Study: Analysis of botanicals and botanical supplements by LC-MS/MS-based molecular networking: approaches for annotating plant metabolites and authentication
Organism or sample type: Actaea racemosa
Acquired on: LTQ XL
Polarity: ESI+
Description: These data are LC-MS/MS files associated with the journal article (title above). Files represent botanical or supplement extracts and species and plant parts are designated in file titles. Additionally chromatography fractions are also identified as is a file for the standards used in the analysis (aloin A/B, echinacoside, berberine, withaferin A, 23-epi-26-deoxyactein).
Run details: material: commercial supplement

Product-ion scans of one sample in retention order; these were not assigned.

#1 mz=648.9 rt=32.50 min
STRONG (over 30%) at m/z 371.3 / 374.5 / 580.4 / 616.5 / 617.5 / 648.7.
MEDIUM (10 to 30%) at m/z 220.0 / 291.9 / 298.4 / 311.3 / 345.5 / 364.2 / 391.9 / 427.4 / 433.9 / 437.3 / 448.6 / 462.3 / 503.6 / 507.2 / 538.5 / 573.1 / 575.9 / 581.3 / 582.0 / 604.0 / 612.2 / 631.2 / 632.1 / 640.1.
WEAK (up to 10%) at m/z 199.1 / 381.3 / 393.3 / 460.4 / 591.7 / 630.5.

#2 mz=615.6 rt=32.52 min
STRONG (over 30%) at m/z 179.0 / 279.2 / 363.3 / 531.6.
MEDIUM (10 to 30%) at m/z 195.0 / 263.0 / 364.2 / 532.6.
WEAK (up to 10%) at m/z 176.9 / 180.0 / 192.9 / 282.0 / 318.2 / 433.4 / 447.5 / 479.3 / 530.9 / 547.1 / 557.8 / 583.6 / 595.0 / 597.6 / 599.7 / 615.8.

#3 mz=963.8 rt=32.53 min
STRONG (over 30%) at m/z 683.4.
MEDIUM (10 to 30%) at m/z 521.4 / 684.5.
WEAK (up to 10%) at m/z 405.2 / 522.3 / 801.7.

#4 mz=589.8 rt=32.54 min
STRONG (over 30%) at m/z 279.9 / 445.3 / 453.3 / 521.1 / 528.6 / 557.3 / 558.4 / 571.5 / 589.6.
MEDIUM (10 to 30%) at m/z 213.1 / 278.2 / 281.4 / 283.4 / 299.3 / 308.5 / 309.3 / 310.2 / 347.1 / 404.7 / 413.0 / 413.7 / 477.0 / 483.7 / 489.9 / 494.5 / 506.8 / 513.1 / 531.6 / 559.2.
WEAK (up to 10%) at m/z 249.3 / 321.6 / 385.1 / 473.0 / 501.3 / 532.5 / 572.5.

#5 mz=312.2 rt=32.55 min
STRONG (over 30%) at m/z 176.1 / 224.1 / 225.1 / 237.7 / 244.0 / 256.3 / 279.3 / 280.2 / 282.9 / 293.2.
MEDIUM (10 to 30%) at m/z 111.0 / 115.1 / 121.1 / 126.0 / 128.9 / 158.6 / 166.0 / 180.8 / 194.3 / 197.1 / 207.9 / 216.2 / 223.1 / 241.0 / 249.9 / 252.2 / 254.0 / 255.2 / 275.4 / 285.0 / 289.7 / 294.2 / 308.3.
WEAK (up to 10%) at m/z 91.0 / 236.0 / 312.4.

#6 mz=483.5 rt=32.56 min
STRONG (over 30%) at m/z 329.2 / 343.2.
MEDIUM (10 to 30%) at m/z 171.0 / 415.0.
WEAK (up to 10%) at m/z 298.5 / 324.9 / 330.1 / 342.6 / 344.4 / 357.3 / 408.9 / 422.7 / 423.4 / 427.3 / 437.3 / 447.3 / 449.5 / 450.7 / 451.4 / 465.4 / 483.4.

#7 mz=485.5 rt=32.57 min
STRONG (over 30%) at m/z 329.3 / 330.2 / 343.3 / 344.3 / 453.5.
MEDIUM (10 to 30%) at m/z 171.0 / 172.0 / 195.1 / 331.4 / 345.4 / 417.1 / 427.3 / 452.8 / 467.6 / 468.5 / 469.2 / 485.7.
WEAK (up to 10%) at m/z 181.1 / 202.1 / 254.1 / 269.4 / 282.9 / 311.1 / 327.4 / 359.4 / 369.3 / 372.8 / 395.1 / 409.3 / 425.3 / 434.2 / 446.1 / 449.2 / 455.3 / 466.6 / 475.8.

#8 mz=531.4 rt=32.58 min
STRONG (over 30%) at m/z 273.1 / 345.2.
MEDIUM (10 to 30%) at m/z 291.1 / 513.3 / 531.5.
WEAK (up to 10%) at m/z 185.1 / 285.4 / 327.1 / 393.3 / 394.9 / 411.5 / 412.4 / 431.0 / 443.3 / 451.4 / 462.2 / 462.8 / 471.5 / 473.6 / 482.8 / 485.5 / 488.4 / 491.5 / 499.5 / 512.3 / 515.5.

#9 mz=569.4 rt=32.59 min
STRONG (over 30%) at m/z 569.5.
MEDIUM (10 to 30%) at m/z 329.3 / 537.4 / 551.5.
WEAK (up to 10%) at m/z 209.2 / 236.3 / 281.3 / 312.3 / 315.4 / 323.2 / 328.7 / 351.2 / 372.0 / 393.5 / 401.4 / 433.1 / 441.4 / 443.0 / 491.3 / 495.4 / 500.8 / 501.5 / 510.6 / 518.3 / 519.2 / 522.9 / 526.6 / 529.8 / 536.5 / 545.5 / 546.6 / 549.2 / 550.7 / 553.4 / 558.1 / 559.5.

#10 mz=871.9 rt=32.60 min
STRONG (over 30%) at m/z 649.3 / 811.8 / 812.9 / 814.1 / 839.9 / 853.0 / 854.0.
MEDIUM (10 to 30%) at m/z 615.5 / 616.7 / 671.0 / 699.6 / 719.3 / 754.1 / 758.3 / 782.0 / 783.5 / 810.6 / 820.6 / 856.2 / 871.8.
WEAK (up to 10%) at m/z 249.2 / 427.4 / 585.7 / 650.3 / 659.0 / 689.6 / 703.7 / 722.1 / 741.8 / 755.9 / 766.7 / 767.8 / 768.9 / 771.8 / 797.8 / 815.1.

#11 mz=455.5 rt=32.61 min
STRONG (over 30%) at m/z 315.4 / 329.2 / 387.2 / 423.3.
MEDIUM (10 to 30%) at m/z 223.2 / 366.4 / 395.3 / 411.3 / 412.5 / 414.3 / 424.8 / 437.3 / 455.4.
WEAK (up to 10%) at m/z 171.0 / 189.0 / 195.1 / 207.5 / 267.2 / 279.8 / 295.1 / 305.2 / 309.2 / 318.9 / 325.1 / 343.2 / 351.0 / 367.1 / 372.3 / 380.9 / 397.2 / 405.2 / 409.1 / 415.9 / 417.3 / 442.3 / 449.6.

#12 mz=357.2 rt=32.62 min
STRONG (over 30%) at m/z 269.0.
MEDIUM (10 to 30%) at m/z 267.1 / 268.2 / 285.1 / 286.9 / 325.2.
WEAK (up to 10%) at m/z 225.0 / 245.2 / 253.1 / 255.4 / 269.9 / 289.1 / 296.4 / 297.3 / 299.4 / 311.3 / 315.2 / 324.0 / 327.0 / 339.3 / 341.2 / 342.6 / 343.3.

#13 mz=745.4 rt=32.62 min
STRONG (over 30%) at m/z 684.9 / 727.8 / 729.4 / 745.6.
MEDIUM (10 to 30%) at m/z 329.2 / 344.9 / 473.2 / 575.4 / 608.7 / 626.0 / 659.5 / 669.7 / 676.7 / 686.1 / 698.9 / 715.7 / 726.5 / 735.2.
WEAK (up to 10%) at m/z 393.1 / 483.0 / 491.4 / 541.0 / 551.5 / 568.2 / 570.9 / 597.9 / 599.5 / 643.7 / 645.4 / 657.9 / 662.9 / 663.9 / 671.0 / 677.6 / 714.0 / 736.8.

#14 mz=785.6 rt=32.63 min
STRONG (over 30%) at m/z 532.5 / 649.0 / 701.0 / 725.9 / 726.8 / 727.8 / 753.8 / 785.6.
MEDIUM (10 to 30%) at m/z 528.5 / 533.6 / 603.6 / 628.8 / 641.3 / 642.0 / 669.8 / 684.5 / 711.5 / 724.7 / 738.9 / 742.9 / 767.0 / 768.1 / 768.9.
WEAK (up to 10%) at m/z 337.4 / 435.4 / 510.9 / 531.5 / 543.0 / 570.9 / 646.7 / 683.8 / 717.0 / 741.8 / 749.2 / 752.7 / 757.8.

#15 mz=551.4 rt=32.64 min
STRONG (over 30%) at m/z 298.4 / 483.2.
MEDIUM (10 to 30%) at m/z 299.5 / 314.6 / 334.7 / 414.8 / 465.3 / 469.0 / 485.4 / 491.5 / 518.6 / 542.3 / 551.7.
WEAK (up to 10%) at m/z 196.8 / 282.2 / 293.0 / 304.4 / 313.5 / 363.2 / 365.6 / 391.3 / 421.1 / 425.2 / 439.2 / 453.4 / 472.5 / 479.3 / 489.7 / 495.6 / 501.5 / 519.6 / 523.3 / 532.2 / 533.3 / 537.1 / 544.5.

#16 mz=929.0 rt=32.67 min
STRONG (over 30%) at m/z 671.6 / 868.0 / 869.0 / 896.8.
MEDIUM (10 to 30%) at m/z 296.1 / 335.4 / 629.4 / 655.4 / 672.6 / 708.5 / 711.4 / 742.7 / 754.8 / 792.8 / 797.8 / 798.9 / 860.6 / 861.3 / 861.9 / 870.0 / 885.1 / 895.9 / 898.2 / 909.9 / 911.0 / 929.1.
WEAK (up to 10%) at m/z 618.1 / 630.7 / 631.7 / 701.1 / 736.8 / 755.9 / 828.9 / 831.3 / 858.8 / 882.8.

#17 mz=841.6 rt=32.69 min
STRONG (over 30%) at m/z 781.8 / 783.0 / 783.9 / 823.8.
MEDIUM (10 to 30%) at m/z 555.4 / 559.6 / 560.6 / 570.4 / 584.4 / 585.5 / 622.5 / 627.9 / 700.0 / 741.8 / 753.7 / 767.8 / 773.1 / 780.0 / 784.9 / 792.0 / 794.8 / 809.8 / 823.0 / 841.6.
WEAK (up to 10%) at m/z 403.4 / 561.4 / 630.0 / 657.6 / 668.8 / 702.1 / 755.3 / 769.9 / 773.9 / 818.4 / 831.9 / 832.8.

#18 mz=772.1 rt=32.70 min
STRONG (over 30%) at m/z 703.0 / 711.8 / 713.9 / 715.1 / 725.7 / 771.7.
MEDIUM (10 to 30%) at m/z 415.6 / 432.2 / 457.4 / 612.8 / 632.2 / 635.2 / 648.7 / 657.8 / 678.5 / 699.9 / 706.5 / 716.4 / 721.4 / 727.7 / 739.7 / 740.8 / 748.6 / 751.7 / 753.7.
WEAK (up to 10%) at m/z 391.7 / 576.8 / 635.9 / 671.9 / 683.9 / 704.1 / 707.1 / 712.6 / 731.7 / 741.8 / 742.5.

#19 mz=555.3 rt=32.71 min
STRONG (over 30%) at m/z 313.2 / 314.2.
MEDIUM (10 to 30%) at m/z 315.3.
WEAK (up to 10%) at m/z 263.3 / 351.4 / 418.9 / 486.4 / 487.2 / 494.5 / 522.3 / 523.3 / 536.6 / 537.5 / 538.4.

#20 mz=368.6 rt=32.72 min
STRONG (over 30%) at m/z 301.3 / 337.2 / 368.5.
MEDIUM (10 to 30%) at m/z 324.4 / 327.2 / 336.1 / 350.2 / 351.3.
WEAK (up to 10%) at m/z 114.9 / 140.1 / 145.3 / 160.9 / 194.9 / 197.0 / 206.0 / 232.8 / 238.1 / 242.4 / 246.3 / 258.2 / 265.2 / 280.3 / 281.0 / 284.3 / 291.1 / 299.8 / 307.1 / 308.3 / 310.9 / 312.1 / 313.6 / 322.3 / 333.3 / 338.2 / 345.4 / 353.1.

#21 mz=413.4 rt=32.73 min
STRONG (over 30%) at m/z 301.2.
MEDIUM (10 to 30%) at m/z 170.9 / 345.2 / 381.4.
WEAK (up to 10%) at m/z 188.8 / 239.4 / 255.1 / 276.8 / 283.1 / 288.3 / 289.2 / 302.2 / 325.1 / 329.1 / 339.1 / 351.3 / 352.4 / 353.2 / 377.4 / 380.3 / 382.9 / 394.7 / 395.4.

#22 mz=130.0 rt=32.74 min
STRONG (over 30%) at m/z 73.9 / 99.9 / 130.0.
MEDIUM (10 to 30%) at m/z 101.9.
WEAK (up to 10%) at m/z 97.9.

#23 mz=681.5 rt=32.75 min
STRONG (over 30%) at m/z 323.7 / 424.5 / 545.0 / 555.2 / 612.9 / 629.5 / 630.7 / 636.2 / 649.5 / 662.8 / 663.7 / 665.5 / 669.8 / 675.6 / 681.6.
MEDIUM (10 to 30%) at m/z 257.1 / 307.7 / 330.7 / 396.5 / 425.2 / 439.6 / 459.3 / 476.8 / 493.3 / 495.9 / 531.8 / 533.4 / 534.1 / 572.2 / 600.5 / 621.6 / 623.6 / 624.8 / 646.9 / 648.6 / 670.5.

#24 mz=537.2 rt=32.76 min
STRONG (over 30%) at m/z 281.4 / 282.4 / 469.2.
MEDIUM (10 to 30%) at m/z 299.2 / 505.4 / 518.8 / 519.7.
WEAK (up to 10%) at m/z 270.1 / 284.5 / 295.2 / 353.9 / 367.3 / 369.4 / 373.1 / 385.2 / 387.4 / 401.1 / 407.6 / 430.3 / 435.5 / 449.4 / 455.2 / 462.2 / 463.8 / 465.8 / 468.2 / 477.3 / 479.0 / 491.1 / 499.0 / 502.6 / 503.6 / 504.4 / 509.5 / 528.8 / 537.1.

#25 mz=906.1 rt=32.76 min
STRONG (over 30%) at m/z 341.0 / 355.1 / 429.1.
MEDIUM (10 to 30%) at m/z 281.0 / 325.1.
WEAK (up to 10%) at m/z 267.0 / 327.0 / 358.9 / 415.2 / 503.2 / 889.1.

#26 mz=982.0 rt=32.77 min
STRONG (over 30%) at m/z 281.1 / 282.1 / 325.1 / 341.1 / 342.1 / 355.1 / 356.2 / 429.1 / 430.2 / 503.1 / 504.0.
MEDIUM (10 to 30%) at m/z 326.1 / 327.1 / 415.0 / 416.1.
WEAK (up to 10%) at m/z 295.2 / 297.1 / 298.2 / 327.9 / 344.8 / 358.7 / 369.1 / 652.1 / 882.0 / 894.0 / 922.0 / 924.0 / 938.1 / 963.0 / 963.9 / 964.7.

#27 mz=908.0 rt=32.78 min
STRONG (over 30%) at m/z 325.0 / 341.1 / 342.1 / 355.1 / 356.1 / 429.1 / 430.1.
MEDIUM (10 to 30%) at m/z 281.1 / 282.0 / 326.1 / 357.2 / 431.1.
WEAK (up to 10%) at m/z 265.1 / 267.0 / 267.9 / 299.0 / 327.0 / 329.1 / 343.1 / 358.6 / 359.7 / 415.1 / 416.1 / 503.2 / 504.1 / 505.2 / 867.2 / 889.8 / 890.4 / 891.0.

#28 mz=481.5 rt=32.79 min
STRONG (over 30%) at m/z 413.2 / 481.3.
MEDIUM (10 to 30%) at m/z 449.2.
WEAK (up to 10%) at m/z 179.1 / 209.1 / 244.3 / 255.1 / 265.4 / 275.1 / 282.3 / 290.9 / 292.5 / 323.3 / 339.0 / 344.5 / 345.2 / 354.9 / 365.2 / 370.0 / 378.3 / 379.4 / 381.4 / 393.4 / 397.0 / 407.3 / 409.0 / 421.3 / 423.4 / 435.3 / 437.5 / 440.0 / 450.5 / 452.3 / 462.6 / 463.5 / 472.0.

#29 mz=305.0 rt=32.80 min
STRONG (over 30%) at m/z 212.2 / 305.3.
MEDIUM (10 to 30%) at m/z 213.2 / 237.0 / 272.8 / 286.6.
WEAK (up to 10%) at m/z 91.0 / 123.1 / 135.8 / 137.1 / 147.2 / 177.2 / 203.2 / 205.0 / 215.0 / 219.2 / 220.2 / 221.0 / 241.2 / 242.4 / 245.2 / 259.2 / 261.0 / 273.4 / 274.9 / 281.1 / 287.4.

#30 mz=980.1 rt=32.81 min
STRONG (over 30%) at m/z 281.1 / 325.1 / 341.1 / 355.2 / 429.2 / 503.0.
MEDIUM (10 to 30%) at m/z 327.0 / 415.0.
WEAK (up to 10%) at m/z 295.0 / 298.9 / 326.4 / 358.7 / 399.1 / 469.4 / 843.2 / 892.2 / 909.8 / 911.3 / 920.0 / 922.0 / 922.9 / 928.6 / 936.0 / 962.1 / 963.0 / 964.2.

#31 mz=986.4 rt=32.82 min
STRONG (over 30%) at m/z 282.1 / 283.1 / 325.0 / 341.1 / 342.1 / 343.2 / 344.0 / 357.2 / 429.2 / 430.2 / 431.2 / 432.2 / 433.1 / 506.2 / 911.6 / 986.3.
MEDIUM (10 to 30%) at m/z 281.1 / 285.2 / 326.0 / 326.9 / 330.2 / 356.2 / 358.2 / 417.3 / 434.3 / 505.4 / 507.2 / 567.1 / 754.7 / 839.7 / 926.0 / 927.9 / 954.1 / 967.2 / 968.0 / 968.7.

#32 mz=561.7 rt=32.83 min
STRONG (over 30%) at m/z 493.1 / 529.5 / 561.6.
MEDIUM (10 to 30%) at m/z 425.1 / 543.4 / 546.7.
WEAK (up to 10%) at m/z 209.3 / 256.4 / 273.1 / 391.5 / 415.3 / 433.5 / 461.3 / 468.7 / 480.0 / 489.5 / 494.2 / 502.4 / 503.6 / 507.7 / 517.9 / 521.1 / 525.2 / 532.2 / 539.6 / 544.4 / 545.8 / 547.3 / 553.8.

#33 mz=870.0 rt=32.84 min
STRONG (over 30%) at m/z 810.0 / 811.9 / 851.7.
MEDIUM (10 to 30%) at m/z 585.8 / 782.1 / 795.9 / 800.9 / 810.9 / 837.9 / 853.2 / 870.0.
WEAK (up to 10%) at m/z 613.9 / 666.0 / 683.7 / 702.6 / 713.8 / 715.3 / 733.4 / 739.6 / 753.7 / 756.0 / 765.9 / 768.9 / 770.0 / 771.2 / 784.0 / 801.7 / 802.7 / 808.0 / 809.0 / 812.8 / 823.6 / 825.9 / 840.9 / 842.8 / 850.7.

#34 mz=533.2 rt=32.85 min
STRONG (over 30%) at m/z 465.1.
MEDIUM (10 to 30%) at m/z 373.9 / 396.9 / 497.5 / 501.2 / 515.0.
WEAK (up to 10%) at m/z 194.1 / 215.3 / 221.0 / 227.1 / 237.3 / 265.3 / 274.3 / 317.2 / 337.1 / 345.4 / 346.3 / 375.8 / 376.6 / 379.3 / 399.2 / 403.6 / 411.5 / 429.4 / 455.0 / 459.5 / 469.0 / 473.4 / 475.4 / 486.9 / 487.7 / 500.1 / 502.5 / 515.7 / 518.0 / 526.3.

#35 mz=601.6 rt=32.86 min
STRONG (over 30%) at m/z 179.0 / 433.4 / 465.2.
MEDIUM (10 to 30%) at m/z 177.0 / 194.9 / 249.0 / 263.1 / 409.4 / 417.2 / 530.9 / 544.7 / 569.6 / 583.5.
WEAK (up to 10%) at m/z 180.9 / 243.2 / 265.2 / 357.3 / 364.7 / 379.7 / 396.9 / 431.2 / 449.3 / 452.9 / 455.2 / 472.3 / 487.6 / 495.6 / 507.9 / 519.2 / 527.5 / 532.8 / 555.2 / 558.3 / 570.5 / 592.5 / 593.1.

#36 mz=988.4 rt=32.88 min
STRONG (over 30%) at m/z 281.1 / 331.1 / 343.2 / 344.1 / 357.1 / 433.1 / 589.9 / 654.7 / 783.9 / 841.9 / 908.9 / 909.8 / 914.0 / 919.3 / 927.5 / 928.2 / 930.0 / 938.4 / 941.9 / 956.0 / 970.2 / 971.2 / 988.1.
MEDIUM (10 to 30%) at m/z 283.1 / 345.1 / 358.8 / 361.0 / 434.2 / 508.1 / 771.7 / 829.9 / 869.0 / 883.9 / 900.5 / 931.7 / 952.7.

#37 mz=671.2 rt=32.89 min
STRONG (over 30%) at m/z 671.4.
MEDIUM (10 to 30%) at m/z 283.4 / 466.6 / 484.3 / 534.6 / 535.2 / 602.4 / 603.3 / 611.7 / 639.5 / 647.9 / 662.8.
WEAK (up to 10%) at m/z 235.2 / 279.1 / 313.6 / 374.6 / 385.5 / 395.4 / 455.5 / 473.1 / 502.6 / 509.2 / 512.4 / 524.4 / 525.1 / 550.6 / 583.8 / 587.1 / 587.9 / 607.6 / 613.5 / 626.9 / 633.9 / 634.9 / 638.8 / 661.5.

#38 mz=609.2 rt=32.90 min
STRONG (over 30%) at m/z 299.1 / 337.1 / 472.9 / 541.2 / 572.6 / 590.3 / 591.4 / 609.4.
MEDIUM (10 to 30%) at m/z 185.1 / 265.2 / 282.4 / 295.5 / 310.5 / 329.1 / 339.0 / 368.1 / 380.7 / 427.4 / 447.5 / 453.4 / 467.3 / 488.3 / 491.4 / 493.2 / 497.4 / 520.9 / 540.3 / 542.0 / 549.5 / 552.4 / 565.5 / 567.6 / 576.2 / 577.6 / 600.4.
WEAK (up to 10%) at m/z 227.2.

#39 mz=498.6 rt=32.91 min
STRONG (over 30%) at m/z 431.0.
MEDIUM (10 to 30%) at m/z 227.0 / 240.1 / 329.4 / 330.3 / 362.7 / 373.3 / 385.3 / 413.3 / 430.1 / 434.7 / 441.5 / 465.8 / 466.6 / 467.5 / 481.4 / 484.1.
WEAK (up to 10%) at m/z 272.3 / 290.9 / 313.4 / 325.1 / 331.4 / 344.2 / 353.4 / 355.4 / 357.3 / 358.4 / 362.0 / 379.3 / 435.4 / 438.6 / 440.7 / 463.7 / 475.6 / 480.3 / 490.4.

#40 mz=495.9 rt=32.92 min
STRONG (over 30%) at m/z 427.1 / 437.3.
MEDIUM (10 to 30%) at m/z 271.3 / 309.4 / 428.1 / 431.4 / 438.4 / 462.8 / 463.8 / 477.3.
WEAK (up to 10%) at m/z 227.3 / 237.3 / 267.4 / 269.5 / 270.3 / 283.1 / 293.1 / 305.4 / 328.4 / 329.6 / 335.8 / 337.2 / 349.6 / 353.2 / 359.0 / 367.2 / 369.2 / 392.6 / 393.5 / 407.3 / 417.6 / 421.2 / 435.4 / 445.8 / 451.3 / 464.6.
